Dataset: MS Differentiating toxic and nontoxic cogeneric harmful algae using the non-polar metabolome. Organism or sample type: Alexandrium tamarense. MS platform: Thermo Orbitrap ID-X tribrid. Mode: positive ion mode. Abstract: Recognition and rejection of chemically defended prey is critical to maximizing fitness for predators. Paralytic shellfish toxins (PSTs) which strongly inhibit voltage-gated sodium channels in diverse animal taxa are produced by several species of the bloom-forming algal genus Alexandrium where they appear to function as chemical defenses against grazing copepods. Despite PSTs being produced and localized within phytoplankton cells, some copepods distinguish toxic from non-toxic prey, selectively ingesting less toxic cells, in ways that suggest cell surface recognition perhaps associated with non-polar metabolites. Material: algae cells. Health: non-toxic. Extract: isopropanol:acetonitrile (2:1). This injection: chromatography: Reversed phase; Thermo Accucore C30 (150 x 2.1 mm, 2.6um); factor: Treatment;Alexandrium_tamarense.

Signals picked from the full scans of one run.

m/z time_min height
319.173 0.78 1.6e6
407.225 0.78 1.6e6
239.149 0.78 1.5e6
465.046 0.78 1.3e6
451.251 0.78 1.0e6
329.134 0.78 1.0e6
842.532 0.78 9.8e5
495.278 0.78 9.1e5
643.330 0.78 9.0e5
701.494 0.78 8.3e5
429.269 0.78 7.8e5
241.079 0.78 6.9e5
294.170 0.78 6.6e5
886.558 0.78 6.1e5
416.285 0.78 5.3e5
687.356 0.78 5.0e5
332.129 0.78 3.7e5
627.356 0.78 3.4e5
504.338 0.78 3.3e5
382.256 0.78 3.1e5
385.243 0.79 2.5e6
216.123 0.79 1.5e6
335.147 0.79 1.5e6
453.845 0.79 1.5e6
599.304 0.79 1.2e6
207.186 0.79 7.1e5
328.233 0.79 5.9e5
386.257 0.79 5.9e5
195.123 0.79 5.7e5
173.448 0.79 5.7e5
408.270 0.79 5.3e5
450.282 0.79 5.1e5
905.680 0.79 4.7e5
430.283 0.79 4.2e5
333.129 0.79 3.6e5
276.108 0.79 3.2e5
473.296 0.79 3.0e5
386.275 0.80 2.0e6
253.165 0.80 1.3e6
153.034 0.80 1.2e6
430.301 0.80 1.2e6
696.538 0.80 1.0e6
372.259 0.80 7.7e5
270.191 0.80 7.3e5
340.259 0.80 7.1e5
474.327 0.80 5.9e5
242.139 0.80 5.7e5
498.401 0.80 4.5e5
518.353 0.80 4.4e5
562.380 0.80 4.2e5
386.238 0.80 3.2e5
204.123 0.80 2.9e5
342.249 0.81 1.4e6
298.222 0.81 5.2e5
460.312 0.81 4.6e5
230.139 0.81 3.6e5
332.170 0.81 3.3e5
448.269 0.81 2.9e5
724.570 0.82 8.7e5
256.082 0.82 5.0e5
400.233 0.82 4.6e5
306.118 0.82 4.2e5
233.201 0.82 3.8e5
173.449 0.82 3.2e5
374.181 0.82 3.0e5
389.192 0.82 2.9e5
325.066 0.82 2.9e5
253.063 0.84 4.8e5
251.185 0.85 4.9e5
239.128 0.85 4.0e5
372.165 0.85 3.6e5
412.233 0.85 3.1e5
560.343 0.86 1.2e6
417.223 0.86 7.5e5
344.207 0.86 6.5e5
356.243 0.86 4.5e5
340.139 0.86 4.0e5
284.186 0.86 3.1e5
309.227 0.86 3.1e5
376.687 0.86 3.0e5
414.195 0.87 6.4e5
1479.007 0.88 6.7e5
382.696 0.88 4.7e5
489.269 0.88 4.5e5
384.238 0.88 4.0e5
1496.034 0.88 3.0e5
534.327 0.89 4.7e5
383.695 0.89 3.4e5
171.149 0.90 1.1e6
351.180 0.90 5.0e5
275.139 0.90 3.8e5
396.238 0.91 6.5e5
345.272 0.91 5.2e5
237.149 0.91 4.9e5
257.128 0.91 4.6e5
348.326 0.92 6.5e5
376.233 0.92 4.4e5
346.310 0.92 3.0e5
432.259 0.93 3.3e5
550.387 0.94 4.9e5
906.636 0.95 1.3e6
506.361 0.95 6.7e5
528.374 0.95 6.6e5
484.348 0.95 6.5e5
451.165 0.95 5.8e5
462.335 0.95 5.8e5
994.688 0.95 3.7e5
1527.065 0.95 3.4e5
440.322 0.95 3.4e5
774.558 0.96 2.2e6
818.584 0.96 2.1e6
862.610 0.96 1.7e6
950.662 0.96 7.4e5
531.280 0.96 5.6e5
398.200 0.96 4.2e5
730.531 0.97 1.9e6
553.262 0.97 1.4e6
686.505 0.97 1.3e6
642.479 0.97 7.2e5
619.479 0.97 5.6e5
618.385 0.97 5.0e5
598.453 0.97 3.7e5
632.400 0.97 2.9e5
528.353 0.98 4.3e5
588.374 0.98 2.5e6
228.196 0.98 4.4e5
283.154 0.98 2.8e5
291.196 0.99 3.0e5
343.188 1.01 8.5e5
408.220 1.01 6.6e5
453.278 1.02 7.0e5
495.325 1.02 4.5e5
390.210 1.02 3.6e5
578.369 1.04 9.7e5
576.353 1.04 5.9e5
594.364 1.05 7.6e5
649.467 1.05 3.6e5
393.286 1.08 1.8e6
421.317 1.08 1.5e6
446.311 1.08 1.4e6
376.259 1.08 1.1e6
488.358 1.08 3.7e5
340.212 1.08 3.3e5
271.144 1.08 3.2e5
269.295 1.10 1.2e6
682.395 1.10 7.5e5
710.426 1.10 6.5e5
708.411 1.10 4.1e5
343.296 1.10 2.9e5
470.332 1.12 3.7e5
514.359 1.12 3.1e5
516.332 1.14 1.9e6
702.494 1.14 1.0e6
486.266 1.14 7.7e5
488.301 1.14 7.6e5
442.259 1.14 6.6e5
1069.716 1.14 4.6e5
453.168 1.14 3.6e5
281.138 1.14 3.2e5
437.193 1.15 1.2e6
503.312 1.15 1.2e6
459.249 1.15 1.0e6
397.201 1.15 5.5e5
500.301 1.15 4.5e5
474.285 1.15 3.9e5
504.276 1.15 3.7e5
800.604 1.16 1.2e6
814.619 1.16 7.1e5
354.984 1.17 9.7e5
244.264 1.17 7.6e5
271.144 1.17 5.1e5
623.112 1.17 3.3e5
658.468 1.17 3.1e5
662.463 1.18 6.9e5
542.390 1.18 3.6e5
639.387 1.18 3.5e5
536.007 1.18 3.0e5
637.127 1.18 2.8e5
387.193 1.19 1.6e6
474.298 1.19 9.5e5
488.314 1.19 6.2e5
758.563 1.20 5.8e5
332.316 1.20 4.7e5
934.667 1.20 4.1e5
346.310 1.20 3.0e5
802.589 1.21 5.5e5
360.181 1.21 5.1e5
890.641 1.21 5.1e5
714.536 1.21 3.6e5
846.615 1.22 5.2e5
345.174 1.22 2.9e5
958.552 1.23 1.1e6
414.321 1.23 7.9e5
337.237 1.23 7.2e5
277.180 1.23 6.9e5
295.190 1.23 5.7e5
428.337 1.23 4.5e5
695.325 1.23 4.5e5
217.159 1.23 4.0e5
327.217 1.23 3.5e5
508.327 1.25 1.5e6
244.264 1.25 6.8e5
696.411 1.25 6.3e5
724.442 1.26 1.2e6
271.144 1.26 5.2e5
346.256 1.26 3.4e5
361.342 1.27 4.9e5
358.259 1.30 1.1e6
400.306 1.30 3.9e5
309.206 1.31 4.5e5
349.199 1.31 4.3e5
492.353 1.32 1.2e6
1069.716 1.32 7.6e5
720.417 1.32 6.0e5
351.253 1.32 3.1e5
1091.698 1.32 3.0e5
697.341 1.33 2.1e6
552.411 1.33 6.1e5
304.285 1.33 4.3e5
596.437 1.33 3.7e5
510.343 1.34 2.5e6
508.384 1.34 7.5e5
464.358 1.34 5.3e5
420.332 1.34 3.0e5
958.552 1.34 2.0e6
304.300 1.34 1.2e6
887.494 1.34 6.1e5
905.505 1.34 5.8e5
448.327 1.34 4.5e5
923.515 1.34 3.7e5
922.531 1.34 2.9e5
474.343 1.36 5.4e5
877.468 1.37 6.5e5
493.280 1.37 4.2e5
900.544 1.37 3.4e5
855.486 1.38 3.1e5
297.326 1.41 8.7e5
458.288 1.42 4.5e5
349.237 1.43 2.5e6
1043.555 1.43 8.2e5
512.358 1.43 6.2e5
536.358 1.43 5.6e5
500.335 1.43 3.3e5
257.190 1.44 8.9e5
511.290 1.44 7.4e5
493.280 1.44 6.7e5
331.227 1.44 3.1e5
664.384 1.45 5.5e5
439.245 1.45 2.9e5
692.416 1.46 2.0e6
422.328 1.46 5.1e5
637.229 1.47 8.4e5
629.347 1.47 4.4e5
498.364 1.47 3.1e5
542.390 1.47 3.0e5
525.344 1.48 2.4e6
497.312 1.48 4.3e5
524.323 1.48 3.1e5
718.401 1.50 7.4e5
398.326 1.52 9.6e5
335.258 1.52 6.0e5
293.211 1.52 5.4e5
275.201 1.52 4.2e5
338.269 1.52 3.5e5
558.364 1.54 1.8e6
388.212 1.54 1.1e6
677.379 1.54 5.3e5
513.306 1.54 5.3e5
700.455 1.54 3.4e5
1047.586 1.54 3.0e5
351.253 1.55 2.2e6
589.313 1.55 5.2e5
752.473 1.55 4.1e5
259.206 1.55 3.6e5
634.371 1.55 3.4e5
267.172 1.56 7.6e5
272.295 1.57 3.1e5
996.623 1.57 2.9e5
907.698 1.58 2.5e6
484.324 1.58 1.8e6
365.269 1.58 1.3e6
305.211 1.58 1.0e6
384.274 1.58 8.0e5
323.222 1.58 7.6e5
456.369 1.58 6.1e5
377.230 1.58 4.6e5
646.326 1.58 4.3e5
355.248 1.58 3.7e5
929.680 1.59 2.0e6
665.437 1.59 8.1e5
332.331 1.60 7.6e5
316.321 1.61 2.2e6
1123.740 1.62 6.2e5
1145.722 1.62 3.6e5
652.343 1.62 3.3e5
606.381 1.63 3.7e5
277.180 1.64 2.7e6
358.259 1.64 1.7e6
708.411 1.64 6.4e5
546.364 1.64 6.0e5
414.321 1.64 5.2e5
928.620 1.64 5.2e5
249.185 1.64 4.6e5
295.190 1.64 4.3e5
363.214 1.65 1.7e6
884.594 1.65 9.3e5
385.270 1.65 8.6e5
680.379 1.65 6.8e5
443.288 1.65 4.5e5
472.340 1.65 3.6e5
473.327 1.65 3.1e5
173.449 1.65 3.1e5
451.314 1.65 3.0e5
556.406 1.65 3.0e5
796.542 1.66 2.7e6
840.568 1.66 1.8e6
421.233 1.66 8.5e5
512.379 1.67 2.8e5
301.141 1.68 1.0e6
205.086 1.68 1.0e6
354.984 1.68 9.6e5
324.217 1.68 3.8e5
748.542 1.68 3.5e5
150.027 1.68 3.0e5
660.489 1.70 7.7e5
625.392 1.70 5.1e5
704.516 1.70 4.8e5
616.463 1.71 1.6e6
865.541 1.71 6.3e5
581.347 1.71 3.9e5
572.437 1.71 2.7e6
332.331 1.71 2.7e6
532.384 1.71 2.6e6
173.448 1.71 9.3e5
1146.224 1.71 8.4e5
1707.090 1.71 6.9e5
566.185 1.71 6.8e5
1685.107 1.71 6.4e5
558.602 1.71 6.0e5
533.366 1.71 5.0e5
1143.717 1.71 4.5e5
646.326 1.71 3.7e5
537.340 1.71 3.6e5
556.349 1.72 2.1e6
649.229 1.72 6.1e5
1177.655 1.72 6.0e5
489.340 1.72 5.5e5
560.359 1.72 3.7e5
377.269 1.72 3.4e5
488.358 1.73 1.5e6
173.449 1.73 9.7e5
865.039 1.73 4.0e5
606.381 1.73 3.8e5
630.349 1.73 3.5e5
1274.648 1.73 2.8e5
445.314 1.74 1.1e6
652.343 1.74 5.0e5
467.302 1.74 4.5e5
409.274 1.74 3.7e5
1851.306 1.74 2.8e5
713.282 1.75 2.4e6
401.287 1.75 1.5e6
468.389 1.75 1.5e6
444.332 1.75 5.7e5
423.331 1.75 4.4e5
512.416 1.75 3.5e5
495.333 1.75 3.5e5
379.305 1.76 2.6e6
520.384 1.76 1.4e6
596.343 1.76 8.0e5
349.237 1.76 4.5e5
466.410 1.76 3.6e5
646.395 1.76 3.5e5
758.340 1.76 3.4e5
308.280 1.77 1.7e6
422.384 1.77 1.1e6
357.261 1.77 8.7e5
378.358 1.77 3.6e5
313.235 1.78 4.7e5
752.473 1.78 3.9e5
339.253 1.78 3.9e5
321.242 1.79 5.0e5
384.311 1.79 4.9e5
426.358 1.79 3.6e5
664.384 1.80 1.6e6
669.340 1.80 7.2e5
734.463 1.80 4.7e5
691.395 1.80 3.1e5
476.358 1.81 1.1e6
708.411 1.81 1.1e6
482.332 1.81 7.7e5
680.379 1.81 6.2e5
487.288 1.81 4.5e5
514.374 1.81 3.6e5
641.420 1.81 3.3e5
303.253 1.81 3.2e5
612.411 1.82 9.5e5
746.526 1.82 3.4e5
502.348 1.82 2.9e5
702.500 1.83 5.3e5
